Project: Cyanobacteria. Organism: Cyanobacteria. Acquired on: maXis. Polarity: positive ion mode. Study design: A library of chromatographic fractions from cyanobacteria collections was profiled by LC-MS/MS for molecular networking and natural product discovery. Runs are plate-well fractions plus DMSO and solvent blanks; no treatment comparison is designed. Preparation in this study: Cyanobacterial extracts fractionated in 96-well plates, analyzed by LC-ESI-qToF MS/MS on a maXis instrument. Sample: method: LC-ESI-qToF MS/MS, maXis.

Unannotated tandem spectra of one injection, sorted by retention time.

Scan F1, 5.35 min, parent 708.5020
[177.1179, 45] / [191.1126, 56] / [200.1254, 49]
[203.0529, 48] / [226.9444, 49] / [233.1860, 58]
[234.1941, 90] / [269.9182, 52] / [277.2169, 73]
[339.1402, 44] / [371.1641, 100] / [374.2217, 51]
[442.3136, 59] / [476.2813, 45] / [544.1169, 65]
[564.2109, 52] / [576.7653, 65] / [601.3119, 48]
[662.2503, 49] / [692.4665, 70] / [693.4662, 73]
[705.8556, 64]

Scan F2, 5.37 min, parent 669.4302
[109.1065, 47] / [150.1056, 48] / [190.0989, 46]
[206.1201, 80] / [221.1387, 36] / [234.1975, 41]
[276.1671, 36] / [277.2165, 39] / [287.1457, 40]
[294.2205, 41] / [300.8289, 46] / [307.1896, 37]
[356.1651, 56] / [424.1131, 67] / [424.9087, 42]
[508.3109, 41] / [549.2691, 36] / [600.2639, 41]
[605.7866, 37] / [605.8454, 37] / [665.4606, 80]
[666.4736, 100]

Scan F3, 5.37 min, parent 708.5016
[58.9512, 42] / [107.0849, 38] / [131.0703, 35]
[133.0863, 66] / [163.0760, 38] / [180.0840, 39]
[184.1153, 52] / [203.1638, 47] / [207.1376, 41]
[233.1883, 64] / [234.1918, 36] / [234.2158, 43]
[235.1335, 44] / [277.2109, 100] / [278.2016, 44]
[460.9232, 39] / [477.8904, 39] / [507.1404, 41]
[515.3531, 38] / [614.3253, 37] / [664.9480, 36]
[691.4623, 72]

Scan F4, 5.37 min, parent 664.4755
[105.0659, 46] / [167.1087, 54] / [189.0576, 53]
[200.9233, 53] / [206.1146, 100] / [226.1059, 46]
[269.0757, 57] / [277.2181, 79] / [349.1238, 52]
[349.2614, 54] / [351.0043, 59] / [361.1744, 48]
[368.1828, 47] / [371.1676, 56] / [545.7066, 53]
[562.1194, 47] / [575.1660, 47] / [611.3839, 81]
[641.7914, 51] / [642.8810, 48] / [649.3717, 56]
[662.3536, 71]

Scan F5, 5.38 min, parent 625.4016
[156.9834, 4] / [157.1031, 4] / [172.0954, 4]
[193.0105, 6] / [201.1010, 4] / [235.0603, 4]
[258.9125, 4] / [321.2655, 5] / [356.2590, 4]
[357.2046, 4] / [375.2046, 4] / [424.8882, 4]
[447.6629, 5] / [512.0646, 7] / [523.1354, 4]
[524.3926, 4] / [551.7206, 4] / [554.7589, 5]
[556.7388, 4] / [566.2321, 4] / [623.4106, 4]
[625.3937, 100]

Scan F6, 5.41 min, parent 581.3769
[150.0640, 52] / [159.1200, 58] / [171.0602, 51]
[218.0770, 52] / [228.0882, 53] / [234.1911, 48]
[236.1322, 48] / [243.1231, 49] / [249.1582, 53]
[257.1315, 47] / [267.2112, 49] / [310.9155, 54]
[325.1761, 49] / [355.1513, 49] / [371.1941, 51]
[386.1701, 58] / [457.9238, 59] / [467.0317, 53]
[523.5719, 49] / [531.7324, 66] / [538.6573, 48]
[578.4213, 100]

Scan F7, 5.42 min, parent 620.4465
[133.0867, 46] / [171.0602, 23] / [173.1333, 26]
[181.1511, 26] / [195.9997, 29] / [199.0963, 27]
[233.1934, 27] / [277.2229, 68] / [291.1591, 23]
[295.1289, 24] / [315.0527, 25] / [321.2284, 23]
[328.8579, 27] / [334.1561, 28] / [372.8024, 26]
[425.1051, 23] / [492.3061, 33] / [520.0621, 28]
[589.2067, 24] / [595.2124, 24] / [603.4122, 100]
[604.4107, 36]

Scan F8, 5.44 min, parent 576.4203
[133.0862, 24] / [149.1000, 34] / [177.1122, 24]
[179.1288, 14] / [193.1180, 24] / [221.1451, 16]
[259.2068, 16] / [277.2147, 27] / [321.2480, 14]
[341.1737, 15] / [372.0456, 15] / [447.2572, 34]
[448.2545, 22] / [448.9601, 17] / [500.2252, 14]
[534.1719, 14] / [537.3505, 16] / [559.3846, 100]
[560.3867, 20] / [561.3915, 14] / [565.7719, 14]
[573.8626, 22]

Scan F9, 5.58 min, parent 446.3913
[156.0781, 14] / [162.1164, 14] / [171.0654, 27]
[173.0442, 16] / [205.0487, 15] / [207.0972, 16]
[212.1687, 15] / [215.0832, 16] / [236.1505, 14]
[257.1059, 14] / [271.1556, 14] / [273.0335, 20]
[276.9312, 14] / [287.9856, 15] / [315.1840, 17]
[316.1876, 14] / [339.1988, 16] / [342.0566, 15]
[427.3025, 45] / [443.1846, 16] / [444.3234, 14]
[446.3854, 100]

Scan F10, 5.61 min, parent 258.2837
[119.9992, 7] / [125.1350, 9] / [127.1378, 9]
[139.1337, 6] / [149.1342, 7] / [156.0670, 7]
[167.0907, 8] / [184.1099, 9] / [187.1795, 8]
[196.0389, 8] / [211.1730, 7] / [217.0791, 7]
[217.1319, 8] / [223.1707, 6] / [224.2036, 7]
[229.1417, 8] / [239.0992, 7] / [241.1254, 8]
[242.1092, 7] / [256.2620, 15] / [256.2969, 7]
[258.2797, 100]

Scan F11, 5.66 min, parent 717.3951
[128.9575, 10] / [155.0173, 9] / [174.1221, 10]
[174.9135, 8] / [219.0953, 8] / [232.1187, 7]
[270.1148, 7] / [313.9764, 7] / [357.2041, 9]
[361.1895, 13] / [399.1133, 8] / [439.1552, 7]
[463.9704, 7] / [466.2297, 8] / [503.7665, 7]
[508.2479, 8] / [516.0897, 8] / [552.2489, 7]
[617.3317, 23] / [630.8067, 7] / [678.2807, 9]
[717.3845, 100]

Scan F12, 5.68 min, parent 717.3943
[134.0929, 5] / [226.9597, 6] / [309.1812, 5]
[321.1764, 6] / [360.1903, 6] / [361.1820, 8]
[371.1677, 5] / [388.1287, 6] / [392.1935, 5]
[410.2638, 5] / [432.0358, 5] / [447.1914, 5]
[518.2397, 5] / [539.7209, 5] / [584.2274, 5]
[617.3331, 9] / [618.3307, 5] / [652.3066, 5]
[690.3895, 6] / [714.4471, 8] / [715.3799, 5]
[717.3842, 100]

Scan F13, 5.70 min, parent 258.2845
[49.9475, 58] / [111.1155, 50] / [117.0674, 54]
[123.0840, 57] / [124.0797, 63] / [155.1087, 68]
[162.0101, 57] / [165.0924, 57] / [179.9664, 55]
[189.0493, 68] / [189.1669, 55] / [199.0795, 83]
[204.9206, 78] / [206.1390, 82] / [210.1877, 54]
[212.0878, 54] / [213.1063, 54] / [217.0525, 62]
[223.8906, 57] / [245.8051, 71] / [256.2627, 51]
[256.2976, 100]

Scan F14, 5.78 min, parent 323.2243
[110.0627, 8] / [123.1171, 8] / [168.0901, 9]
[170.1037, 8] / [171.1123, 9] / [175.1978, 9]
[177.1280, 11] / [187.0105, 12] / [206.0813, 8]
[207.0999, 100] / [208.1049, 31] / [220.1008, 8]
[247.1892, 8] / [265.1687, 8] / [277.1367, 8]
[285.2732, 9] / [292.2911, 9] / [301.2014, 8]
[303.2289, 10] / [305.2059, 14] / [321.1831, 11]
[321.2392, 32]

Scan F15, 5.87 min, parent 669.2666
[144.0977, 26] / [212.1573, 27] / [247.1362, 29]
[272.9811, 32] / [319.2085, 30] / [359.2101, 48]
[371.1626, 100] / [372.1638, 54] / [373.1524, 26]
[375.1697, 28] / [402.1807, 27] / [419.2454, 30]
[525.2403, 30] / [536.1661, 27] / [539.2346, 68]
[539.2660, 34] / [548.6859, 34] / [553.2196, 44]
[568.2307, 64] / [569.2234, 26] / [569.2573, 57]
[654.2799, 26]

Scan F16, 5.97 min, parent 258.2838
[93.0167, 34] / [115.9544, 41] / [124.1215, 34]
[133.1103, 36] / [150.1076, 28] / [153.1194, 54]
[157.1251, 28] / [159.0795, 28] / [166.1679, 29]
[179.0649, 28] / [181.1079, 46] / [190.1697, 32]
[195.0531, 37] / [218.1207, 38] / [226.2280, 40]
[229.0808, 42] / [236.0982, 41] / [237.1085, 28]
[238.1178, 36] / [246.9292, 34] / [256.2650, 44]
[256.2998, 100]

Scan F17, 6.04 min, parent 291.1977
[110.0668, 16] / [121.0280, 16] / [132.9818, 18]
[135.0994, 17] / [137.1008, 18] / [142.1207, 19]
[143.1268, 21] / [157.0205, 19] / [160.1342, 53]
[165.1263, 35] / [178.1526, 19] / [199.0878, 17]
[200.0268, 16] / [206.1539, 100] / [207.1531, 28]
[208.1511, 16] / [235.0659, 18] / [245.1220, 16]
[249.1156, 16] / [253.1353, 22] / [273.2158, 31]
[275.2148, 20]

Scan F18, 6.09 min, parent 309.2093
[110.0336, 8] / [121.0616, 21] / [123.0423, 4]
[153.0607, 5] / [165.0879, 8] / [194.1280, 28]
[195.1304, 6] / [205.1658, 5] / [209.1139, 19]
[221.1061, 5] / [222.1906, 9] / [235.1313, 100]
[236.1379, 20] / [237.2286, 4] / [249.1465, 7]
[249.1882, 6] / [251.1637, 4] / [264.2049, 6]
[291.1920, 14] / [292.2006, 5] / [307.1861, 5]
[309.2047, 76]

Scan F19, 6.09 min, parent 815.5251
[101.9738, 69] / [121.0633, 69] / [133.1083, 78]
[141.0724, 69] / [217.0791, 71] / [247.1989, 87]
[270.9725, 80] / [344.2249, 73] / [360.1803, 73]
[396.2874, 84] / [405.0157, 76] / [430.9071, 80]
[481.2027, 93] / [481.3512, 71] / [510.1702, 71]
[528.1776, 82] / [549.3250, 69] / [601.1320, 84]
[693.4116, 71] / [757.2572, 80] / [810.5776, 71]
[812.4884, 100]

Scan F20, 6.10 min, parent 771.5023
[223.0577, 75] / [301.0878, 79] / [309.1986, 100]
[352.1723, 86] / [368.2401, 71] / [395.2303, 88]
[431.0475, 84] / [434.3098, 86] / [438.1966, 73]
[448.8722, 71] / [490.1724, 86] / [567.1464, 79]
[573.1343, 79] / [579.2493, 75] / [608.9305, 77]
[621.8660, 75] / [625.1560, 91] / [636.3123, 79]
[685.4006, 75] / [699.1570, 77] / [736.9447, 84]
[767.5873, 71]

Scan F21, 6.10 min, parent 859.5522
[126.0942, 7] / [205.0974, 7] / [287.1018, 9]
[301.1784, 8] / [348.9977, 9] / [403.2033, 7]
[419.2252, 10] / [457.0558, 8] / [486.2801, 8]
[494.3276, 8] / [508.2615, 7] / [540.3821, 8]
[547.1953, 8] / [608.0321, 7] / [679.7225, 9]
[729.9323, 7] / [851.3663, 9] / [855.4440, 9]
[855.5747, 15] / [855.6224, 8] / [856.4725, 20]
[859.5406, 100]

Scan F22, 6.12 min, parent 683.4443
[146.0394, 61] / [179.0679, 55] / [255.0519, 64]
[275.1988, 52] / [305.1384, 51] / [310.2283, 49]
[319.1852, 51] / [319.2104, 58] / [335.1051, 61]
[347.1729, 52] / [353.2002, 50] / [372.1728, 57]
[394.1785, 68] / [407.2578, 52] / [413.2282, 70]
[464.1805, 56] / [508.3588, 100] / [533.2761, 51]
[553.6670, 58] / [594.2325, 56] / [611.9498, 51]
[622.8392, 56]

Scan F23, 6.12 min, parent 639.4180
[156.0794, 41] / [165.1181, 40] / [177.1369, 45]
[198.0112, 45] / [211.0630, 42] / [235.1334, 40]
[241.0852, 46] / [257.1190, 45] / [277.0342, 43]
[288.9223, 37] / [301.1376, 100] / [309.2371, 43]
[355.2287, 46] / [361.2122, 39] / [363.3108, 44]
[382.2279, 51] / [411.2272, 40] / [471.2524, 38]
[520.2396, 47] / [563.3326, 38] / [601.4639, 41]
[627.6964, 39]

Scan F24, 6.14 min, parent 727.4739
[144.0976, 73] / [163.9870, 61] / [236.0864, 69]
[273.9849, 76] / [300.1696, 63] / [309.1984, 100]
[335.1790, 66] / [361.0758, 64] / [371.2057, 70]
[389.2112, 67] / [393.2029, 64] / [395.1905, 70]
[396.3228, 61] / [397.1712, 61] / [398.9024, 64]
[405.1316, 63] / [413.2195, 69] / [415.2936, 64]
[435.1893, 73] / [641.3701, 72] / [682.5218, 67]
[723.5073, 94]

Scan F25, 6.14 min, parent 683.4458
[135.0140, 51] / [171.0941, 52] / [221.1503, 51]
[225.1760, 59] / [235.1394, 52] / [273.1488, 56]
[350.9966, 50] / [367.2513, 48] / [371.1616, 100]
[372.1688, 79] / [379.3019, 62] / [401.2357, 56]
[414.2396, 51] / [429.2847, 49] / [472.0042, 51]
[503.1767, 61] / [535.7881, 48] / [541.7614, 54]
[580.0827, 52] / [593.7859, 51] / [663.3831, 68]
[678.2803, 48]

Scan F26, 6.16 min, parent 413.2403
[133.0830, 12] / [147.0778, 10] / [149.0880, 11]
[157.1004, 11] / [165.0898, 12] / [223.1285, 10]
[229.0782, 13] / [255.1726, 10] / [257.0762, 12]
[283.0959, 32] / [284.0968, 25] / [285.0918, 12]
[337.2350, 100] / [352.2729, 11] / [371.1761, 14]
[395.2260, 20] / [397.1434, 11] / [410.2795, 11]
[411.1027, 11] / [411.2597, 12] / [411.2979, 11]
[413.2347, 56]

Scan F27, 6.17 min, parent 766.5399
[103.9792, 100] / [129.0569, 71] / [165.1001, 81]
[177.1156, 83] / [207.1088, 79] / [207.1603, 71]
[209.1169, 97] / [223.9382, 97] / [237.1580, 74]
[248.2136, 72] / [263.1535, 91] / [310.2071, 72]
[311.1718, 71] / [373.2984, 72] / [430.2377, 98]
[442.2928, 86] / [492.1084, 84] / [515.0997, 76]
[658.2770, 84] / [736.5390, 74] / [745.4294, 74]
[761.4083, 72]

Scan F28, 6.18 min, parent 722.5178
[133.0904, 23] / [147.0797, 32] / [149.0977, 24]
[163.1114, 21] / [165.0924, 20] / [247.2187, 22]
[311.1648, 19] / [337.2299, 18] / [352.0003, 18]
[361.2195, 20] / [404.1267, 19] / [419.2330, 23]
[439.2426, 19] / [448.2354, 20] / [473.2460, 21]
[487.1276, 18] / [497.2654, 23] / [511.1233, 21]
[636.4173, 22] / [706.4802, 29] / [715.6614, 18]
[722.5071, 100]

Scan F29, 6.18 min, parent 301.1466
[66.0864, 64] / [115.1011, 69] / [119.0895, 81]
[122.0968, 67] / [145.1061, 77] / [151.0751, 71]
[159.0824, 67] / [173.1517, 80] / [182.0577, 70]
[187.1195, 75] / [189.1752, 65] / [205.1267, 66]
[215.1470, 74] / [219.1777, 65] / [231.1826, 71]
[240.1373, 71] / [241.2011, 62] / [261.0881, 71]
[273.2245, 100] / [273.9619, 64] / [285.2235, 66]
[299.2531, 76]

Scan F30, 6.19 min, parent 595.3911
[128.0505, 58] / [153.1271, 67] / [169.0489, 55]
[172.0953, 54] / [173.0810, 62] / [190.1207, 57]
[215.0953, 66] / [227.1334, 70] / [259.2811, 59]
[261.1331, 62] / [279.1616, 55] / [291.2136, 54]
[297.2321, 64] / [308.1634, 60] / [320.2173, 62]
[331.1720, 64] / [335.1535, 68] / [337.2445, 62]
[351.1644, 55] / [446.7577, 66] / [485.2055, 57]
[547.1484, 100]
